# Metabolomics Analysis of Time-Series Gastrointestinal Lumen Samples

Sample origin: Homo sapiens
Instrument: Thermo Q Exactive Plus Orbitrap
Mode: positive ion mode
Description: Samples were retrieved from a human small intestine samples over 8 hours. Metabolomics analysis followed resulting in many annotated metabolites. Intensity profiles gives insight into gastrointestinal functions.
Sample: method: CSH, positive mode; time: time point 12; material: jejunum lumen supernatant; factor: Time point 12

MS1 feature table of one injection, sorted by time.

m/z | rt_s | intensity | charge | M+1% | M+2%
304.2623 | 463 | 1.3e5 | - | - | -
356.9108 | 463 | 2.9e5 | - | - | -
670.6137 | 464 | 2.1e5 | 1 | 47 | -
159.0273 | 464 | 1.3e5 | - | - | -
834.6822 | 465 | 2.2e5 | 1 | 47 | -
139.1236 | 466 | 7.0e5 | - | - | -
196.1807 | 466 | 1.7e5 | - | - | -
648.6320 | 466 | 1.3e5 | 1 | 35 | -
214.1198 | 466 | 1.3e5 | - | - | -
644.5981 | 467 | 3.9e5 | 1 | 48 | -
622.6158 | 467 | 2.3e5 | 1 | 55 | -
214.0646 | 467 | 2.0e5 | - | - | -
214.1024 | 467 | 1.0e6 | - | - | -
214.0352 | 467 | 6.2e5 | - | - | -
198.1777 | 468 | 3.1e5 | - | - | -
214.1131 | 468 | 2.1e5 | - | - | -
131.1635 | 469 | 7.7e5 | 1 | 6 | -
214.0308 | 469 | 5.2e5 | - | - | -
619.5087 | 470 | 7.6e5 | 1 | 46 | 6
214.1450 | 470 | 6.1e5 | - | - | -
196.1808 | 470 | 1.6e5 | - | - | -
183.1946 | 470 | 1.3e5 | - | - | -
642.5853 | 470 | 2.2e5 | 1 | 51 | -
369.3529 | 472 | 4.9e5 | 1 | 29 | -
614.5535 | 472 | 1.9e5 | - | - | -
214.1062 | 472 | 5.0e5 | - | - | -
635.4825 | 472 | 1.5e5 | 1 | 64 | -
342.8701 | 472 | 1.2e5 | - | - | -
773.2779 | 472 | 2.0e5 | - | - | -
774.2755 | 472 | 1.7e5 | 1 | 47 | -
195.1866 | 472 | 1.2e5 | - | - | -
131.1634 | 473 | 8.2e5 | - | - | -
334.2365 | 473 | 1.6e5 | - | - | -
772.2772 | 473 | 2.1e5 | - | - | -
214.1494 | 474 | 7.3e5 | - | - | -
196.1599 | 474 | 1.7e5 | - | - | -
214.0307 | 474 | 6.1e5 | - | - | -
142.0044 | 474 | 4.2e5 | - | - | -
214.0680 | 474 | 2.0e5 | - | - | -
196.1828 | 474 | 1.6e5 | - | - | -
214.1096 | 475 | 2.5e5 | - | - | -
478.8455 | 476 | 1.4e5 | - | - | -
769.4537 | 477 | 1.8e5 | 1 | 64 | -
159.0272 | 478 | 1.4e5 | - | - | -
214.1027 | 478 | 1.1e6 | 1 | 10 | -
258.1509 | 478 | 2.3e5 | - | - | -
196.1809 | 478 | 1.8e5 | - | - | -
805.5540 | 479 | 1.3e5 | - | - | -
602.8630 | 479 | 1.2e5 | - | - | -
284.9115 | 480 | 1.2e5 | - | - | -
297.2632 | 481 | 1.5e5 | - | - | -
135.1021 | 482 | 7.1e5 | - | - | -
653.5658 | 482 | 1.8e5 | - | - | -
214.0308 | 483 | 5.9e5 | - | - | -
214.1165 | 483 | 1.5e5 | - | - | -
214.0714 | 484 | 3.7e5 | - | - | -
167.1550 | 484 | 1.6e5 | - | - | -
215.1059 | 484 | 1.4e5 | - | - | -
524.8455 | 485 | 1.3e5 | - | - | -
196.1666 | 485 | 4.0e5 | - | - | -
281.2683 | 485 | 1.3e5 | - | - | -
214.9575 | 486 | 2.1e5 | - | - | -
213.2289 | 486 | 2.1e5 | - | - | -
626.3509 | 486 | 1.2e5 | - | - | -
352.2475 | 487 | 1.2e5 | - | - | -
906.2636 | 487 | 5.3e5 | 1 | 83 | 84
658.6138 | 487 | 4.0e5 | - | - | -
636.6315 | 487 | 1.5e5 | - | - | -
196.1190 | 487 | 1.2e5 | - | - | -
934.2747 | 487 | 1.2e5 | 1 | 92 | -
422.3281 | 489 | 1.5e5 | - | - | -
214.1483 | 490 | 7.4e5 | - | - | -
139.1236 | 490 | 7.2e5 | - | - | -
237.0770 | 490 | 1.6e5 | - | - | -
214.0307 | 491 | 6.3e5 | - | - | -
196.1806 | 491 | 1.4e5 | - | - | -
198.1967 | 491 | 1.4e5 | - | - | -
196.1622 | 492 | 1.7e5 | - | - | -
676.8667 | 493 | 1.3e5 | - | - | -
214.1001 | 495 | 9.9e5 | - | - | -
279.2332 | 495 | 1.8e5 | - | - | -
142.0044 | 495 | 3.9e5 | - | - | -
214.1096 | 495 | 3.0e5 | - | - | -
664.5390 | 495 | 2.6e5 | 1 | 20 | -
214.1020 | 496 | 1.1e6 | - | - | -
214.1131 | 496 | 2.1e5 | - | - | -
298.2753 | 496 | 1.9e5 | - | - | -
196.1808 | 496 | 1.7e5 | - | - | -
159.0273 | 496 | 1.5e5 | - | - | -
1272.1315 | 496 | 1.3e5 | 1 | 98 | -
214.0647 | 496 | 2.0e5 | - | - | -
180.1603 | 496 | 1.5e5 | - | - | -
663.5355 | 496 | 5.6e5 | - | - | -
642.6062 | 496 | 5.2e5 | 1 | 45 | -
607.5689 | 496 | 3.0e5 | 1 | 41 | -
1037.8402 | 496 | 2.7e5 | 1 | 94 | 17
670.6372 | 496 | 1.5e5 | - | - | -
715.5485 | 496 | 1.2e5 | - | - | -
180.1026 | 497 | 1.5e5 | - | - | -
198.1786 | 498 | 2.2e5 | - | - | -
281.2684 | 499 | 1.3e5 | - | - | -
214.9533 | 499 | 1.3e5 | - | - | -
214.0312 | 500 | 6.2e5 | - | - | -
214.0679 | 501 | 1.8e5 | - | - | -
214.0341 | 502 | 7.0e5 | - | - | -
214.1129 | 502 | 2.5e5 | - | - | -
213.2286 | 502 | 1.7e5 | - | - | -
294.2441 | 502 | 1.6e5 | - | - | -
410.8578 | 503 | 1.6e5 | - | - | -
135.1021 | 504 | 7.1e5 | - | - | -
198.1967 | 504 | 1.3e5 | - | - | -
153.1392 | 504 | 2.4e5 | - | - | -
672.6298 | 505 | 4.5e5 | 1 | 42 | -
650.6472 | 505 | 1.9e5 | 1 | 52 | -
209.2022 | 505 | 1.3e5 | - | - | -
214.0359 | 505 | 6.5e5 | - | - | -
846.2964 | 505 | 2.0e5 | 1 | 86 | 64
626.3514 | 506 | 1.4e5 | - | - | -
214.1019 | 507 | 1.0e6 | - | - | -
214.1098 | 507 | 3.2e5 | - | - | -
214.0312 | 507 | 6.5e5 | - | - | -
196.1809 | 507 | 1.7e5 | - | - | -
200.1928 | 508 | 2.0e5 | - | - | -
214.1482 | 508 | 7.3e5 | - | - | -
125.1079 | 509 | 5.0e5 | 1 | 8 | -
214.0678 | 509 | 2.1e5 | - | - | -
214.0647 | 510 | 1.8e5 | - | - | -
196.1805 | 510 | 1.6e5 | - | - | -
218.0853 | 510 | 1.6e5 | - | - | -
913.7496 | 510 | 1.5e5 | 1 | 29 | -
398.8992 | 510 | 1.3e5 | - | - | -
213.2290 | 512 | 1.7e5 | - | - | -
214.9575 | 512 | 1.6e5 | - | - | -
196.1808 | 513 | 1.5e5 | - | - | -
354.8961 | 513 | 1.4e5 | - | - | -
469.3305 | 513 | 1.5e5 | - | - | -
214.0628 | 515 | 1.3e5 | - | - | -
140.9978 | 515 | 1.3e5 | - | - | -
214.0308 | 515 | 6.2e5 | - | - | -
982.2817 | 515 | 2.6e5 | - | - | -
131.1634 | 516 | 9.2e5 | - | - | -
158.0200 | 516 | 1.3e5 | - | - | -
983.2811 | 517 | 1.5e5 | 1 | 63 | -
981.2836 | 517 | 3.2e5 | - | - | -
980.2823 | 517 | 2.8e5 | - | - | -
534.8747 | 517 | 1.8e5 | - | - | -
398.8993 | 517 | 1.6e5 | - | - | -
469.3305 | 517 | 1.4e5 | - | - | -
304.2622 | 517 | 1.5e5 | - | - | -
243.9426 | 517 | 1.4e5 | - | - | -
214.1097 | 520 | 3.1e5 | - | - | -
214.1026 | 521 | 1.1e6 | - | - | -
214.0343 | 521 | 7.9e5 | 1 | 12 | -
139.1236 | 522 | 7.3e5 | 1 | 13 | -
214.1446 | 522 | 4.7e5 | - | - | -
196.1809 | 522 | 1.7e5 | - | - | -
160.0151 | 522 | 1.3e5 | - | - | -
817.6145 | 522 | 4.1e5 | 1 | 52 | -
812.6588 | 522 | 1.4e5 | 1 | 71 | -
214.1133 | 523 | 2.2e5 | - | - | -
214.0643 | 523 | 1.8e5 | - | - | -
125.9868 | 525 | 1.7e5 | - | - | -
385.3807 | 525 | 1.3e5 | - | - | -
140.9979 | 525 | 1.3e5 | - | - | -
466.8870 | 531 | 1.8e5 | - | - | -
304.2624 | 531 | 1.8e5 | - | - | -
214.0305 | 532 | 5.7e5 | - | - | -
385.3806 | 532 | 1.3e5 | - | - | -
773.6236 | 533 | 3.0e5 | 1 | 49 | -
789.5977 | 533 | 2.2e5 | 1 | 47 | -
692.8378 | 533 | 1.4e5 | - | - | -
214.1177 | 533 | 1.3e5 | - | - | -
214.0648 | 534 | 1.4e5 | - | - | -
214.0305 | 535 | 5.2e5 | - | - | -
626.3513 | 535 | 1.2e5 | - | - | -
920.3143 | 535 | 1.2e5 | - | - | -
291.2443 | 536 | 1.5e5 | - | - | -
397.3805 | 536 | 1.4e5 | - | - | -
216.0816 | 536 | 1.4e5 | - | - | -
805.5525 | 537 | 1.3e5 | - | - | -
140.0688 | 537 | 1.2e5 | - | - | -
214.0342 | 537 | 7.1e5 | - | - | -
214.1511 | 537 | 5.1e5 | - | - | -
214.0357 | 537 | 6.0e5 | - | - | -
214.9575 | 537 | 1.8e5 | - | - | -
213.2287 | 537 | 1.7e5 | - | - | -
196.1621 | 537 | 1.7e5 | - | - | -
236.1686 | 538 | 1.4e5 | - | - | -
430.2453 | 538 | 4.1e5 | - | - | -
352.2473 | 538 | 1.9e5 | - | - | -
214.1167 | 538 | 1.9e5 | - | - | -
214.1446 | 539 | 4.7e5 | - | - | -
214.0680 | 539 | 1.7e5 | - | - | -
196.1810 | 540 | 1.9e5 | - | - | -
378.2996 | 540 | 1.6e5 | - | - | -
158.0198 | 540 | 1.2e5 | - | - | -
424.8984 | 541 | 2.5e5 | - | - | -
215.1059 | 541 | 1.3e5 | - | - | -
533.5288 | 542 | 3.4e5 | 1 | 37 | -
214.1132 | 542 | 1.9e5 | - | - | -
1055.3016 | 542 | 1.8e5 | 1 | 93 | 58
195.1866 | 542 | 1.5e5 | - | - | -
1054.3005 | 542 | 1.4e5 | - | - | -
159.0272 | 542 | 1.3e5 | - | - | -
196.1619 | 544 | 1.4e5 | - | - | -
158.0200 | 544 | 1.3e5 | - | - | -
284.9114 | 544 | 1.2e5 | - | - | -
142.0044 | 544 | 3.9e5 | - | - | -
198.1776 | 544 | 3.2e5 | - | - | -
448.3525 | 544 | 1.2e5 | - | - | -
692.8377 | 545 | 1.4e5 | - | - | -
214.0306 | 546 | 6.4e5 | - | - | -
887.6923 | 546 | 2.5e5 | 1 | 80 | -
210.0593 | 546 | 1.4e5 | - | - | -
180.1602 | 546 | 1.3e5 | - | - | -
214.0342 | 547 | 8.2e5 | 1 | 11 | -
196.1808 | 547 | 1.4e5 | - | - | -
214.9577 | 548 | 1.6e5 | - | - | -
359.3284 | 548 | 1.4e5 | - | - | -
142.0044 | 549 | 4.0e5 | - | - | -
159.0273 | 549 | 1.4e5 | - | - | -
173.0792 | 550 | 2.7e5 | - | - | -
198.1968 | 551 | 1.2e5 | - | - | -
214.1456 | 551 | 6.5e5 | - | - | -
214.0304 | 551 | 5.2e5 | - | - | -
196.1809 | 551 | 1.7e5 | - | - | -
160.0151 | 551 | 1.3e5 | - | - | -
214.1494 | 551 | 7.4e5 | 1 | 12 | -
410.8578 | 551 | 1.8e5 | - | - | -
131.1633 | 552 | 8.7e5 | - | - | -
198.1776 | 555 | 2.9e5 | - | - | -
214.1131 | 555 | 1.6e5 | - | - | -
214.0645 | 555 | 1.3e5 | - | - | -
803.5470 | 556 | 6.2e5 | 1 | 56 | -
436.3288 | 556 | 1.9e5 | - | - | -
227.2073 | 556 | 1.4e5 | - | - | -
281.2683 | 556 | 1.3e5 | - | - | -
196.1807 | 557 | 1.5e5 | - | - | -
302.1418 | 557 | 1.3e5 | - | - | -
214.1446 | 557 | 4.5e5 | - | - | -
196.1666 | 557 | 4.1e5 | - | - | -
216.0817 | 557 | 1.4e5 | - | - | -
214.1166 | 559 | 1.5e5 | - | - | -
196.1597 | 559 | 1.6e5 | - | - | -
626.3509 | 559 | 1.3e5 | - | - | -
196.1809 | 560 | 1.6e5 | - | - | -
196.1623 | 561 | 1.5e5 | - | - | -
214.1492 | 561 | 7.0e5 | - | - | -
214.0648 | 562 | 1.5e5 | - | - | -
180.1027 | 563 | 1.6e5 | - | - | -
198.1963 | 563 | 1.3e5 | - | - | -
546.8331 | 563 | 1.3e5 | - | - | -
854.8304 | 563 | 1.2e5 | - | - | -
490.8714 | 564 | 1.3e5 | - | - | -
297.2631 | 565 | 1.7e5 | - | - | -
602.8616 | 566 | 1.3e5 | - | - | -
131.1629 | 566 | 1.1e6 | - | - | -
227.2074 | 566 | 2.1e5 | - | - | -
334.2366 | 567 | 2.1e5 | - | - | -
1128.3181 | 567 | 1.5e5 | 1 | 100 | 108
183.1946 | 567 | 1.3e5 | - | - | -
196.1807 | 567 | 1.6e5 | - | - | -
304.2624 | 568 | 1.4e5 | - | - | -
159.0272 | 568 | 1.4e5 | - | - | -
771.6084 | 569 | 9.5e5 | 1 | 59 | 16
787.5823 | 569 | 4.3e5 | 1 | 55 | 29
766.6531 | 569 | 5.6e5 | 1 | 68 | 23
214.1434 | 569 | 2.8e5 | - | - | -
236.1685 | 569 | 1.8e5 | - | - | -
187.0625 | 570 | 3.8e5 | - | - | -
198.1776 | 570 | 3.2e5 | - | - | -
214.9546 | 570 | 1.5e5 | - | - | -
196.1808 | 570 | 1.6e5 | - | - | -
214.1497 | 571 | 6.6e5 | - | - | -
178.1345 | 571 | 1.3e5 | - | - | -
214.1096 | 571 | 3.3e5 | - | - | -
422.3281 | 571 | 1.4e5 | - | - | -
950.8013 | 572 | 8.1e5 | 1 | 76 | 34
901.6515 | 572 | 6.6e5 | 1 | 64 | 26
964.8166 | 572 | 6.0e5 | 1 | 67 | 26
863.6956 | 572 | 5.8e5 | 1 | 62 | 34
907.7331 | 572 | 3.5e5 | - | - | -
936.7837 | 572 | 2.3e5 | 1 | 49 | -
921.7482 | 572 | 1.8e5 | 1 | 92 | -
213.2285 | 572 | 2.0e5 | - | - | -
214.9577 | 572 | 1.8e5 | - | - | -
214.0314 | 573 | 6.9e5 | - | - | -
130.1617 | 573 | 1.9e5 | - | - | -
215.1058 | 573 | 1.2e5 | - | - | -
214.1131 | 574 | 1.9e5 | - | - | -
159.0271 | 574 | 1.4e5 | - | - | -
855.8214 | 574 | 1.7e5 | 1 | 33 | -
214.0643 | 574 | 1.6e5 | - | - | -
776.6821 | 575 | 1.1e6 | 1 | 54 | 17
131.1634 | 575 | 9.7e5 | - | - | -
799.7580 | 575 | 2.0e5 | 1 | 64 | -
841.8047 | 575 | 1.9e5 | - | - | -
771.7268 | 576 | 8.6e5 | 1 | 50 | 16
792.6565 | 576 | 3.6e5 | 1 | 42 | -
198.1967 | 576 | 1.3e5 | - | - | -
214.1495 | 576 | 7.2e5 | - | - | -
214.1024 | 577 | 1.1e6 | - | - | -
196.1809 | 577 | 1.8e5 | - | - | -
139.1235 | 577 | 8.1e5 | - | - | -
352.2474 | 578 | 1.4e5 | - | - | -
209.2021 | 579 | 1.7e5 | - | - | -
125.1079 | 580 | 5.5e5 | - | - | -
350.2556 | 580 | 1.5e5 | - | - | -
214.0645 | 580 | 1.5e5 | - | - | -
803.5470 | 580 | 6.1e5 | - | - | -
142.0044 | 580 | 4.3e5 | - | - | -
761.6450 | 580 | 1.6e5 | 1 | 53 | -
214.1062 | 581 | 5.3e5 | - | - | -
214.0373 | 581 | 2.8e5 | - | - | -
220.0518 | 581 | 1.9e5 | - | - | -
469.3308 | 581 | 1.5e5 | - | - | -
702.8662 | 581 | 1.3e5 | - | - | -
410.8579 | 581 | 1.6e5 | - | - | -
241.2230 | 581 | 1.3e5 | - | - | -
318.2418 | 582 | 4.5e5 | - | - | -
252.0468 | 582 | 2.3e5 | - | - | -
158.0198 | 582 | 1.2e5 | - | - | -
214.0342 | 582 | 7.4e5 | - | - | -
153.1392 | 582 | 2.7e5 | - | - | -
139.1235 | 583 | 7.7e5 | - | - | -
626.3512 | 583 | 1.4e5 | - | - | -
196.1623 | 584 | 1.3e5 | - | - | -
214.0711 | 584 | 3.3e5 | - | - | -
294.2441 | 584 | 1.6e5 | - | - | -
804.5503 | 585 | 3.0e5 | - | - | -
734.8265 | 585 | 1.3e5 | - | - | -
159.0272 | 586 | 1.5e5 | - | - | -
200.1928 | 587 | 1.5e5 | - | - | -
214.0643 | 588 | 1.2e5 | - | - | -
214.0306 | 589 | 6.8e5 | - | - | -
198.1813 | 590 | 3.1e5 | - | - | -
214.1130 | 590 | 2.4e5 | - | - | -
213.2285 | 590 | 1.9e5 | - | - | -
214.9580 | 590 | 1.8e5 | - | - | -
786.8425 | 590 | 1.2e5 | - | - | -
214.1166 | 591 | 1.6e5 | - | - | -
196.1580 | 591 | 1.4e5 | - | - | -
709.5349 | 592 | 2.0e5 | 1 | 47 | -
214.1503 | 592 | 6.6e5 | - | - | -
135.1021 | 592 | 6.0e5 | 1 | 6 | -
693.5611 | 593 | 2.9e5 | 1 | 46 | -
415.2742 | 593 | 4.3e5 | - | - | -
214.0645 | 593 | 1.9e5 | - | - | -
196.1600 | 593 | 1.5e5 | - | - | -
195.1866 | 594 | 1.8e5 | - | - | -
125.9867 | 594 | 1.2e5 | - | - | -
744.8543 | 594 | 1.4e5 | - | - | -
213.2286 | 595 | 1.9e5 | - | - | -
196.1815 | 595 | 1.5e5 | - | - | -
135.1021 | 596 | 6.6e5 | - | - | -
626.3511 | 596 | 1.5e5 | - | - | -
422.3283 | 598 | 1.4e5 | - | - | -
180.1027 | 599 | 1.3e5 | - | - | -
546.8334 | 599 | 1.5e5 | - | - | -
366.3744 | 599 | 1.4e5 | - | - | -
180.1602 | 599 | 1.3e5 | - | - | -
334.2367 | 599 | 2.0e5 | - | - | -
131.1629 | 600 | 1.0e6 | - | - | -
490.8716 | 600 | 1.2e5 | - | - | -
214.1202 | 601 | 1.4e5 | - | - | -
214.0578 | 601 | 1.2e5 | - | - | -
214.1473 | 601 | 7.6e5 | - | - | -
142.0044 | 603 | 4.5e5 | - | - | -
142.9968 | 603 | 3.4e5 | - | - | -
214.0680 | 603 | 2.2e5 | - | - | -
714.6216 | 603 | 1.6e5 | 1 | 60 | -
139.1235 | 603 | 7.8e5 | - | - | -
719.5768 | 603 | 5.8e5 | 1 | 66 | -
735.5510 | 603 | 2.5e5 | - | - | -
736.5535 | 603 | 2.0e5 | 1 | 20 | -
401.3755 | 603 | 1.2e5 | - | - | -
196.1623 | 604 | 1.4e5 | - | - | -
354.8963 | 605 | 1.5e5 | - | - | -
214.1496 | 606 | 7.4e5 | - | - | -
158.9647 | 606 | 4.4e5 | - | - | -
198.1968 | 606 | 1.4e5 | - | - | -
144.1753 | 607 | 2.3e5 | - | - | -
414.8698 | 607 | 1.2e5 | - | - | -
214.1015 | 607 | 1.0e6 | - | - | -
669.5612 | 608 | 1.9e5 | 1 | 50 | -
167.1550 | 609 | 1.9e5 | - | - | -
214.1451 | 609 | 7.0e5 | - | - | -
278.8945 | 609 | 1.2e5 | - | - | -
214.0344 | 609 | 7.3e5 | - | - | -
341.3177 | 609 | 1.6e5 | - | - | -
196.1807 | 609 | 1.6e5 | - | - | -
666.8384 | 609 | 1.2e5 | - | - | -
142.0043 | 610 | 4.0e5 | - | - | -
159.0273 | 611 | 1.6e5 | - | - | -
131.1629 | 612 | 1.1e6 | - | - | -
125.1079 | 612 | 6.0e5 | - | - | -
214.0680 | 612 | 2.0e5 | - | - | -
215.1058 | 612 | 1.3e5 | - | - | -
214.0324 | 612 | 7.9e5 | - | - | -
214.1182 | 613 | 1.6e5 | - | - | -
